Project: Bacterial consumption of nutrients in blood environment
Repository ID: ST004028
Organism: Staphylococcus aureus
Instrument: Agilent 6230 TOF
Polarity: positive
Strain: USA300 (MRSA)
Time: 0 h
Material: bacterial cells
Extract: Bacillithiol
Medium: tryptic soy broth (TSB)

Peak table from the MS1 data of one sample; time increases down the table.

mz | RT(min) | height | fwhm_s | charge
472.114 | 9.43 | 1.3e4 | 97 | -
484.821 | 9.43 | 1.2e4 | 14 | -
881.365 | 9.44 | 9.5e3 | 22 | 1
538.385 | 9.44 | 8.6e3 | 28 | -
295.207 | 9.44 | 7.9e3 | 9 | -
474.111 | 9.48 | 8.2e3 | 94 | -
482.278 | 9.49 | 1.6e4 | 92 | -
369.293 | 9.49 | 7.6e3 | 55 | -
426.219 | 9.51 | 1.3e4 | 90 | 1
293.168 | 9.51 | 9.9e3 | 16 | -
136.114 | 9.53 | 1.0e4 | 111 | -
345.222 | 9.53 | 7.7e3 | 27 | -
570.458 | 9.53 | 7.4e3 | 35 | -
360.982 | 9.54 | 1.1e4 | 98 | -
652.407 | 9.54 | 1.0e4 | 14 | 1
228.149 | 9.54 | 8.3e3 | 49 | -
295.154 | 9.56 | 1.2e4 | 31 | -
418.048 | 9.56 | 7.2e3 | 121 | -
230.152 | 9.58 | 9.2e3 | 18 | -
358.984 | 9.59 | 1.6e4 | 124 | -
182.140 | 9.59 | 1.5e4 | 66 | -
267.102 | 9.59 | 1.0e4 | 23 | -
504.850 | 9.59 | 7.5e3 | 132 | -
517.252 | 9.61 | 1.1e4 | 178 | -
349.183 | 9.61 | 8.1e3 | 34 | -
440.225 | 9.63 | 8.8e3 | 120 | -
368.877 | 9.64 | 7.4e3 | 142 | -
520.345 | 9.66 | 9.9e3 | 309 | -
369.241 | 9.66 | 8.3e3 | 31 | -
183.163 | 9.68 | 1.0e4 | 107 | -
458.381 | 9.68 | 9.5e3 | 69 | 1
279.148 | 9.68 | 6.9e3 | 13 | -
311.140 | 9.69 | 1.2e4 | 30 | -
116.115 | 9.71 | 1.5e4 | 33 | -
266.164 | 9.71 | 9.5e3 | 19 | -
310.917 | 9.73 | 1.8e4 | 104 | -
242.929 | 9.74 | 2.8e4 | 136 | -
200.070 | 9.74 | 9.6e3 | 14 | -
462.866 | 9.74 | 8.2e3 | 45 | -
265.172 | 9.78 | 1.4e4 | 7 | -
365.173 | 9.78 | 8.2e3 | 28 | -
429.241 | 9.81 | 1.0e4 | 59 | -
130.092 | 9.81 | 7.2e3 | 23 | -
323.157 | 9.81 | 7.1e3 | 20 | -
164.995 | 9.83 | 2.5e4 | 52 | -
422.307 | 9.83 | 2.4e4 | 75 | 1
258.904 | 9.83 | 1.4e4 | 35 | -
394.879 | 9.83 | 1.0e4 | 35 | -
503.342 | 9.83 | 9.3e3 | 80 | -
449.146 | 9.83 | 7.8e3 | 69 | -
413.297 | 9.83 | 7.5e3 | 17 | -
401.277 | 9.83 | 6.9e3 | 41 | -
405.112 | 9.84 | 2.3e4 | 87 | 1
233.085 | 9.84 | 1.2e4 | 63 | -
415.290 | 9.86 | 1.6e4 | 72 | -
311.137 | 9.86 | 1.5e4 | 53 | -
277.112 | 9.86 | 9.1e3 | 32 | -
309.132 | 9.86 | 8.7e3 | 16 | -
881.347 | 9.86 | 8.5e3 | 11 | 1
174.940 | 9.88 | 2.4e4 | 88 | -
326.892 | 9.88 | 1.1e4 | 35 | -
327.133 | 9.88 | 1.0e4 | 55 | -
459.320 | 9.88 | 1.0e4 | 73 | -
322.196 | 9.88 | 7.9e3 | 7 | -
387.102 | 9.88 | 7.9e3 | 55 | -
166.099 | 9.88 | 7.6e3 | 20 | -
423.302 | 9.88 | 7.4e3 | 10 | -
255.104 | 9.88 | 7.0e3 | 38 | -
122.925 | 9.89 | 2.8e4 | 27 | -
140.031 | 9.89 | 1.8e4 | 61 | -
424.290 | 9.89 | 1.5e4 | 80 | -
391.085 | 9.89 | 9.8e3 | 75 | -
547.372 | 9.89 | 8.2e3 | 71 | -
231.116 | 9.89 | 8.1e3 | 20 | -
190.915 | 9.91 | 1.2e4 | 32 | -
505.189 | 9.91 | 1.0e4 | 107 | -
96.922 | 9.91 | 1.0e4 | 73 | -
127.017 | 9.91 | 8.8e3 | 66 | -
591.396 | 9.91 | 7.0e3 | 96 | -
575.493 | 9.93 | 2.6e4 | 69 | 1
265.172 | 9.93 | 1.3e4 | 8 | -
172.114 | 9.93 | 7.6e3 | 13 | -
401.131 | 9.94 | 1.1e4 | 68 | -
123.015 | 9.96 | 1.2e4 | 62 | -
269.105 | 9.98 | 1.7e4 | 29 | -
424.361 | 9.98 | 8.4e3 | 177 | -
425.293 | 9.98 | 7.0e3 | 10 | -
279.149 | 9.99 | 7.7e3 | 5 | -
267.095 | 10.01 | 3.0e4 | 25 | 1
497.261 | 10.01 | 1.8e4 | 77 | -
343.142 | 10.01 | 7.3e3 | 12 | -
251.116 | 10.04 | 1.6e4 | 33 | -
447.145 | 10.06 | 2.5e4 | 82 | -
230.146 | 10.06 | 2.1e4 | 32 | -
374.187 | 10.06 | 1.4e4 | 23 | -
309.129 | 10.08 | 8.6e3 | 12 | -
293.162 | 10.09 | 9.6e3 | 6 | -
423.302 | 10.09 | 7.1e3 | 17 | -
315.153 | 10.13 | 8.1e3 | 27 | -
273.081 | 10.14 | 2.9e4 | 23 | -
298.134 | 10.14 | 1.5e4 | 28 | -
485.277 | 10.14 | 1.1e4 | 19 | -
277.116 | 10.14 | 7.1e3 | 14 | -
365.178 | 10.14 | 6.9e3 | 26 | -
235.127 | 10.16 | 2.6e4 | 26 | -
311.142 | 10.16 | 1.2e4 | 24 | -
179.125 | 10.16 | 1.2e4 | 15 | -
265.170 | 10.16 | 1.0e4 | 7 | -
246.209 | 10.16 | 7.5e3 | 26 | -
206.135 | 10.16 | 7.5e3 | 34 | -
230.149 | 10.18 | 1.7e4 | 37 | -
232.900 | 10.19 | 9.4e3 | 123 | -
283.106 | 10.19 | 7.2e3 | 36 | -
554.376 | 10.21 | 3.0e4 | 71 | -
555.373 | 10.21 | 1.6e4 | 71 | -
309.138 | 10.21 | 7.4e3 | 69 | -
158.155 | 10.23 | 2.3e4 | 190 | -
881.365 | 10.23 | 9.5e3 | 134 | -
369.239 | 10.23 | 8.9e3 | 20 | -
341.257 | 10.23 | 8.3e3 | 12 | -
273.170 | 10.24 | 1.1e4 | 148 | -
339.208 | 10.24 | 7.4e3 | 52 | -
399.248 | 10.28 | 1.1e4 | 100 | -
263.179 | 10.28 | 7.9e3 | 9 | -
429.319 | 10.29 | 1.5e4 | 92 | -
408.311 | 10.33 | 9.5e3 | 73 | -
228.149 | 10.33 | 9.5e3 | 8 | -
283.108 | 10.33 | 6.9e3 | 20 | -
701.411 | 10.34 | 1.2e4 | 68 | -
482.408 | 10.34 | 1.2e4 | 123 | -
397.223 | 10.34 | 1.1e4 | 33 | -
526.433 | 10.34 | 1.1e4 | 128 | -
490.226 | 10.34 | 8.9e3 | 330 | -
409.191 | 10.36 | 1.7e4 | 95 | -
208.111 | 10.36 | 1.0e4 | 8 | -
255.102 | 10.36 | 8.1e3 | 31 | -
570.458 | 10.36 | 8.0e3 | 90 | -
353.129 | 10.38 | 1.9e4 | 96 | -
341.267 | 10.39 | 9.8e3 | 19 | -
385.167 | 10.39 | 7.1e3 | 61 | -
224.084 | 10.41 | 1.3e4 | 23 | -
458.381 | 10.41 | 1.0e4 | 38 | -
413.295 | 10.41 | 8.6e3 | 15 | -
466.335 | 10.41 | 7.1e3 | 62 | -
208.113 | 10.43 | 1.2e4 | 14 | -
537.398 | 10.46 | 3.3e4 | 44 | -
538.394 | 10.46 | 1.3e4 | 45 | -
266.160 | 10.46 | 1.2e4 | 44 | -
408.322 | 10.46 | 8.8e3 | 8 | -
339.209 | 10.46 | 7.2e3 | 20 | -
614.490 | 10.46 | 7.0e3 | 138 | -
355.285 | 10.48 | 2.7e4 | 122 | -
559.520 | 10.48 | 1.6e4 | 89 | -
265.171 | 10.48 | 1.2e4 | 13 | -
210.113 | 10.48 | 7.4e3 | 53 | -
378.199 | 10.49 | 1.8e4 | 168 | 1
172.108 | 10.51 | 1.2e4 | 14 | -
279.154 | 10.51 | 8.5e3 | 41 | -
148.111 | 10.51 | 8.1e3 | 15 | -
408.311 | 10.56 | 9.3e3 | 50 | -
524.381 | 10.56 | 7.6e3 | 173 | -
263.176 | 10.58 | 7.3e3 | 13 | -
217.108 | 10.59 | 2.8e4 | 188 | -
266.168 | 10.59 | 9.7e3 | 12 | -
541.249 | 10.61 | 9.1e3 | 159 | -
263.180 | 10.61 | 7.3e3 | 19 | -
188.203 | 10.63 | 1.6e4 | 178 | -
369.241 | 10.63 | 9.0e3 | 16 | -
227.058 | 10.63 | 8.9e3 | 12 | -
198.067 | 10.64 | 7.0e3 | 11 | -
214.136 | 10.64 | 6.9e3 | 10 | -
397.218 | 10.71 | 1.1e4 | 14 | -
381.199 | 10.73 | 7.0e3 | 25 | -
381.192 | 10.74 | 7.9e3 | 25 | -
274.086 | 10.76 | 7.6e3 | 11 | -
315.149 | 10.78 | 2.0e4 | 13 | 1
210.121 | 10.78 | 9.0e3 | 8 | -
374.185 | 10.79 | 3.2e4 | 11 | 1
255.096 | 10.79 | 1.0e4 | 8 | -
61.081 | 10.79 | 9.1e3 | 12 | -
236.135 | 10.79 | 7.3e3 | 11 | -
225.079 | 10.81 | 1.2e4 | 9 | -
395.171 | 10.81 | 7.3e3 | 11 | -
128.105 | 10.81 | 7.2e3 | 87 | -
263.184 | 10.83 | 7.7e3 | 9 | -
407.152 | 10.84 | 9.8e3 | 8 | -
413.325 | 10.84 | 7.3e3 | 15 | -
439.200 | 10.86 | 1.1e4 | 8 | -
116.113 | 10.87 | 2.3e4 | 71 | -
208.111 | 10.87 | 2.1e4 | 13 | -
458.380 | 10.87 | 9.2e3 | 52 | -
152.114 | 10.89 | 1.8e4 | 19 | -
596.398 | 10.91 | 8.1e3 | 27 | 2
196.110 | 10.91 | 7.2e3 | 21 | -
226.160 | 10.92 | 1.9e4 | 13 | -
322.195 | 10.92 | 1.0e4 | 56 | -
369.238 | 10.92 | 7.7e3 | 7 | -
588.415 | 10.94 | 1.8e4 | 26 | 1
227.058 | 10.94 | 1.8e4 | 7 | -
211.087 | 10.94 | 1.1e4 | 6 | -
425.164 | 10.94 | 9.7e3 | 5 | -
168.118 | 10.94 | 7.1e3 | 8 | -
245.062 | 10.96 | 3.0e4 | 6 | -
265.180 | 10.96 | 2.7e4 | 37 | -
284.081 | 10.96 | 2.1e4 | 7 | -
267.046 | 10.96 | 2.0e4 | 6 | -
268.108 | 10.96 | 1.4e4 | 8 | -
172.106 | 10.96 | 1.2e4 | 6 | -
289.025 | 10.96 | 1.2e4 | 7 | -
267.110 | 10.96 | 7.4e3 | 14 | -
279.214 | 10.96 | 7.3e3 | 21 | -
365.193 | 10.96 | 7.1e3 | 12 | -
267.184 | 10.97 | 2.3e4 | 15 | 1
266.175 | 10.97 | 1.3e4 | 7 | -
198.120 | 10.97 | 8.8e3 | 35 | -
279.159 | 10.97 | 8.0e3 | 14 | -
263.179 | 10.97 | 7.7e3 | 8 | -
221.122 | 10.97 | 7.4e3 | 115 | -
305.167 | 10.99 | 1.2e4 | 39 | -
198.067 | 10.99 | 8.2e3 | 8 | -
143.002 | 10.99 | 7.5e3 | 19 | -
277.153 | 10.99 | 7.4e3 | 10 | -
239.109 | 10.99 | 7.1e3 | 7 | -
344.227 | 10.99 | 6.9e3 | 64 | -
284.169 | 10.99 | 6.9e3 | 12 | -
206.134 | 11.01 | 1.3e4 | 13 | -
285.169 | 11.01 | 7.3e3 | 15 | -
408.316 | 11.04 | 8.7e3 | 9 | -
212.144 | 11.04 | 8.1e3 | 37 | -
257.159 | 11.04 | 7.2e3 | 5 | -
377.185 | 11.04 | 6.9e3 | 40 | -
349.186 | 11.09 | 8.4e3 | 69 | -
407.151 | 11.11 | 1.2e4 | 6 | -
216.926 | 11.11 | 1.2e4 | 114 | -
210.117 | 11.11 | 1.2e4 | 56 | -
391.174 | 11.11 | 1.1e4 | 8 | -
394.250 | 11.12 | 9.5e3 | 161 | -
425.165 | 11.12 | 8.8e3 | 6 | -
588.915 | 11.14 | 1.3e4 | 24 | -
165.111 | 11.14 | 1.3e4 | 74 | -
148.129 | 11.14 | 1.1e4 | 25 | -
325.139 | 11.14 | 9.1e3 | 10 | -
284.081 | 11.16 | 1.8e4 | 7 | -
268.109 | 11.16 | 1.4e4 | 6 | -
430.918 | 11.16 | 1.2e4 | 92 | -
258.115 | 11.17 | 1.5e4 | 8 | -
488.877 | 11.17 | 8.3e3 | 105 | -
280.099 | 11.19 | 1.7e4 | 6 | -
263.178 | 11.19 | 8.0e3 | 6 | -
58.065 | 11.21 | 1.8e4 | 21 | -
241.089 | 11.27 | 7.3e3 | 18 | -
218.155 | 11.27 | 6.9e3 | 10 | -
269.106 | 11.29 | 2.8e4 | 11 | 1
166.100 | 11.29 | 1.2e4 | 82 | -
235.149 | 11.29 | 8.1e3 | 18 | -
99.091 | 11.31 | 2.6e4 | 171 | -
420.890 | 11.31 | 8.4e3 | 100 | -
71.066 | 11.31 | 7.9e3 | 7 | -
182.140 | 11.32 | 2.7e4 | 48 | -
152.115 | 11.32 | 2.6e4 | 11 | -
265.114 | 11.32 | 1.1e4 | 10 | -
286.090 | 11.32 | 9.4e3 | 13 | -
225.061 | 11.32 | 8.0e3 | 17 | -
719.504 | 11.32 | 7.0e3 | 6 | -
266.163 | 11.34 | 9.9e3 | 15 | -
353.130 | 11.34 | 9.4e3 | 6 | -
199.157 | 11.36 | 1.0e4 | 58 | -
280.099 | 11.37 | 3.3e4 | 7 | -
258.114 | 11.37 | 2.0e4 | 6 | -
296.071 | 11.37 | 1.2e4 | 6 | -
157.081 | 11.37 | 9.9e3 | 8 | -
281.161 | 11.37 | 9.9e3 | 22 | -
183.158 | 11.37 | 8.7e3 | 36 | -
267.129 | 11.37 | 7.9e3 | 8 | -
293.169 | 11.39 | 1.5e4 | 82 | -
86.095 | 11.41 | 8.9e3 | 166 | -
121.975 | 11.41 | 8.4e3 | 133 | -
185.125 | 11.41 | 7.3e3 | 6 | -
413.218 | 11.41 | 7.1e3 | 8 | -
198.122 | 11.42 | 1.0e4 | 39 | -
284.915 | 11.42 | 8.1e3 | 104 | -
426.214 | 11.42 | 7.9e3 | 20 | -
309.145 | 11.42 | 7.0e3 | 9 | -
224.181 | 11.46 | 1.2e4 | 13 | -
71.062 | 11.46 | 7.9e3 | 35 | -
323.179 | 11.46 | 7.6e3 | 17 | -
156.134 | 11.46 | 6.9e3 | 78 | -
265.176 | 11.49 | 2.1e4 | 24 | -
170.129 | 11.49 | 1.5e4 | 7 | -
253.129 | 11.49 | 9.0e3 | 8 | -
134.057 | 11.49 | 8.0e3 | 33 | -
80.948 | 11.51 | 1.5e4 | 144 | -
86.060 | 11.51 | 1.2e4 | 130 | -
251.122 | 11.51 | 1.0e4 | 49 | -
263.174 | 11.51 | 8.2e3 | 8 | -
130.095 | 11.52 | 1.2e4 | 13 | -
163.003 | 11.52 | 7.1e3 | 131 | -
143.149 | 11.54 | 1.5e4 | 66 | -
293.166 | 11.54 | 1.4e4 | 16 | -
398.105 | 11.54 | 1.1e4 | 10 | -
225.060 | 11.54 | 1.1e4 | 23 | -
795.193 | 11.54 | 8.3e3 | 10 | -
171.109 | 11.54 | 8.2e3 | 9 | -
305.162 | 11.56 | 9.3e3 | 46 | -
241.090 | 11.57 | 9.2e3 | 31 | -
283.110 | 11.59 | 7.2e3 | 10 | -
165.106 | 11.61 | 1.4e4 | 40 | -
430.253 | 11.61 | 1.1e4 | 15 | -
352.902 | 11.61 | 9.5e3 | 107 | -
426.222 | 11.61 | 8.5e3 | 23 | -
399.195 | 11.62 | 7.6e3 | 8 | -
267.135 | 11.64 | 1.1e4 | 20 | -
429.321 | 11.64 | 8.1e3 | 27 | -
171.106 | 11.64 | 7.5e3 | 14 | -
249.171 | 11.64 | 7.0e3 | 9 | -
253.126 | 11.66 | 9.6e3 | 27 | -
280.177 | 11.66 | 9.4e3 | 15 | -
381.206 | 11.66 | 8.2e3 | 31 | -
193.104 | 11.66 | 7.8e3 | 43 | -
187.097 | 11.66 | 7.5e3 | 120 | -
157.128 | 11.66 | 6.9e3 | 51 | -
349.189 | 11.67 | 8.5e3 | 32 | -
422.304 | 11.67 | 7.0e3 | 8 | -
311.155 | 11.69 | 1.4e4 | 30 | -
281.166 | 11.69 | 1.0e4 | 9 | -
293.162 | 11.72 | 1.3e4 | 9 | -
170.129 | 11.74 | 1.3e4 | 7 | -
57.070 | 11.74 | 9.1e3 | 194 | -
185.118 | 11.74 | 9.0e3 | 22 | -
155.128 | 11.76 | 2.0e4 | 122 | -
351.188 | 11.76 | 8.0e3 | 25 | -
235.145 | 11.77 | 9.5e3 | 40 | -
178.062 | 11.77 | 7.9e3 | 11 | -
266.170 | 11.79 | 1.1e4 | 25 | -
266.166 | 11.81 | 1.0e4 | 23 | -
277.170 | 11.82 | 1.3e4 | 33 | -
198.158 | 11.82 | 1.0e4 | 12 | -
399.193 | 11.82 | 7.9e3 | 46 | -
151.129 | 11.82 | 7.5e3 | 61 | -
281.170 | 11.84 | 1.1e4 | 14 | -
71.069 | 11.84 | 7.6e3 | 11 | -
339.198 | 11.86 | 9.7e3 | 46 | -
148.129 | 11.87 | 1.8e4 | 38 | -
430.245 | 11.87 | 1.2e4 | 9 | -
219.086 | 11.87 | 9.6e3 | 18 | -
134.057 | 11.87 | 9.3e3 | 22 | -
327.149 | 11.87 | 7.5e3 | 27 | -
381.207 | 11.87 | 7.1e3 | 25 | -
287.095 | 11.87 | 7.0e3 | 11 | -
230.157 | 11.91 | 3.1e4 | 20 | -
484.325 | 11.91 | 1.9e4 | 10 | -
297.142 | 11.91 | 8.2e3 | 9 | -
183.158 | 11.91 | 7.0e3 | 29 | -
350.329 | 11.92 | 1.5e4 | 33 | -
473.346 | 11.92 | 1.5e4 | 18 | 2
369.233 | 11.92 | 7.9e3 | 23 | -
260.167 | 11.92 | 7.5e3 | 82 | -
209.153 | 11.92 | 7.2e3 | 46 | -
352.244 | 11.92 | 7.0e3 | 39 | -
195.123 | 11.94 | 1.2e4 | 161 | -
429.307 | 11.94 | 8.9e3 | 13 | -
413.324 | 11.94 | 7.0e3 | 53 | -
116.070 | 11.96 | 2.3e4 | 42 | -
309.162 | 11.96 | 1.3e4 | 25 | -
71.049 | 11.97 | 9.2e3 | 11 | -
318.105 | 11.99 | 1.5e4 | 9 | -
210.116 | 11.99 | 1.0e4 | 38 | -
241.089 | 11.99 | 7.9e3 | 11 | -
238.137 | 11.99 | 7.3e3 | 12 | -
281.174 | 12.01 | 1.1e4 | 13 | -
128.103 | 12.01 | 8.6e3 | 55 | -
311.153 | 12.02 | 1.3e4 | 21 | -
507.223 | 12.02 | 7.7e3 | 190 | -
295.204 | 12.04 | 1.4e4 | 13 | -
422.300 | 12.04 | 8.7e3 | 13 | -
413.284 | 12.04 | 7.1e3 | 9 | -
322.194 | 12.06 | 1.4e4 | 15 | -
177.144 | 12.06 | 1.1e4 | 9 | -
239.126 | 12.06 | 1.1e4 | 50 | -
251.184 | 12.06 | 1.0e4 | 7 | -
53.004 | 12.06 | 8.4e3 | 27 | -
467.347 | 12.06 | 7.7e3 | 7 | -
228.197 | 12.06 | 7.2e3 | 86 | -
406.333 | 12.07 | 2.3e4 | 31 | -
191.080 | 12.07 | 2.0e4 | 10 | -
408.317 | 12.07 | 1.2e4 | 54 | -
351.191 | 12.07 | 8.0e3 | 30 | -
343.336 | 12.09 | 2.1e4 | 14 | -
322.191 | 12.09 | 1.8e4 | 83 | -
162.145 | 12.09 | 1.6e4 | 103 | -
196.109 | 12.09 | 1.6e4 | 16 | -
311.159 | 12.09 | 1.3e4 | 22 | -
352.247 | 12.09 | 7.7e3 | 14 | -
135.109 | 12.11 | 1.4e4 | 59 | -
90.056 | 12.11 | 1.1e4 | 37 | -
457.347 | 12.11 | 6.9e3 | 26 | -
295.155 | 12.12 | 2.2e4 | 96 | -
114.092 | 12.12 | 2.0e4 | 114 | -
261.132 | 12.12 | 1.4e4 | 16 | -
55.053 | 12.12 | 1.1e4 | 53 | -
